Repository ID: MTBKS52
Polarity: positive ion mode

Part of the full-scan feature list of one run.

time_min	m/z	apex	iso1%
1.12	129.017	1.3e1	-
1.13	143.034	1.7e1	-
1.14	177.955	1.7e1	-
1.16	362.996	4.5e1	-
1.16	383.068	2.6e1	-
1.16	139.037	1.2e1	-
1.17	276.118	4.2e1	-
1.17	428.028	1.3e1	-
1.20	158.961	2.8e1	-
1.20	113.966	2.2e1	-
1.21	115.037	1.9e1	-
1.22	133.059	1.2e1	-
1.22	138.047	9.1e0	-
1.23	275.991	2.3e1	-
1.23	127.040	1.8e1	-
1.23	143.955	1.3e1	-
1.23	396.021	2.2e1	-
1.23	174.074	8.1e0	-
1.24	116.069	1.3e1	-
1.25	263.012	6.2e1	-
1.26	189.036	1.6e1	-
1.27	128.946	2.3e1	-
1.27	217.945	1.3e1	-
1.29	365.098	3.2e1	-
1.29	113.960	2.7e1	-
1.29	101.027	1.7e1	-
1.30	136.060	5.5e1	-
1.30	261.054	4.2e1	-
1.31	161.089	6.3e1	-
1.32	158.956	2.4e1	-
1.33	127.037	1.2e1	-
1.34	124.038	1.9e1	-
1.34	185.007	6.3e1	-
1.34	143.029	2.0e1	-
1.34	115.039	1.2e1	-
1.35	242.989	5.2e1	-
1.35	396.045	1.4e1	-
1.35	152.050	1.3e1	-
1.37	227.017	2.7e1	-
1.37	130.964	2.5e1	-
1.38	113.964	2.5e1	-
1.38	465.978	1.6e1	-
1.39	128.951	2.6e1	-
1.40	141.958	5.4e1	-
1.40	191.015	1.4e1	-
1.41	303.974	1.5e1	-
1.43	158.960	3.4e1	-
1.43	323.081	1.1e1	-
1.44	104.052	3.5e1	-
1.44	158.964	3.3e1	-
1.45	203.055	1.1e1	-
1.46	115.035	1.2e1	-
1.46	118.089	8.1e0	-
1.47	320.149	2.3e1	-
1.47	464.982	1.9e1	-
1.48	125.022	6.2e1	-
1.49	141.018	5.2e1	-
1.49	287.968	3.0e1	13
1.49	674.171	2.0e1	-
1.49	187.020	1.6e1	-
1.49	390.988	1.4e1	-
1.50	175.023	6.2e1	-
1.50	328.572	1.1e1	-
1.50	569.138	8.1e0	-
1.51	147.027	5.5e1	-
1.51	130.046	3.9e1	-
1.51	643.161	2.7e1	-
1.51	187.104	1.9e1	-
1.51	210.059	1.3e1	-
1.51	435.967	2.1e1	-
1.52	229.150	6.1e1	-
1.53	201.953	3.2e1	-
1.53	188.092	2.1e1	-
1.53	173.962	8.1e0	-
1.56	130.964	2.3e1	-
1.59	130.963	2.6e1	-
1.60	130.048	4.8e1	-
1.60	170.080	1.7e1	-
1.61	143.952	1.4e1	-
1.61	104.106	1.3e1	-
1.63	261.057	1.3e1	-
1.65	128.949	3.5e1	-
1.67	124.049	2.3e1	-
1.67	114.068	8.1e0	-
1.69	130.967	3.4e1	-
1.70	121.064	1.5e1	-
1.71	182.077	2.3e1	-
1.71	263.959	9.1e0	-
1.72	514.120	2.8e1	-
1.72	323.079	2.1e1	-
1.72	115.960	8.1e0	-
1.73	166.060	2.6e1	-
1.74	322.578	2.8e1	-
1.74	143.958	1.1e1	-
1.76	330.058	1.9e1	-
1.76	186.960	1.9e1	-
1.77	385.074	2.2e1	-
1.77	117.935	1.2e1	-
1.77	323.577	8.1e0	-
1.79	114.968	1.9e1	-
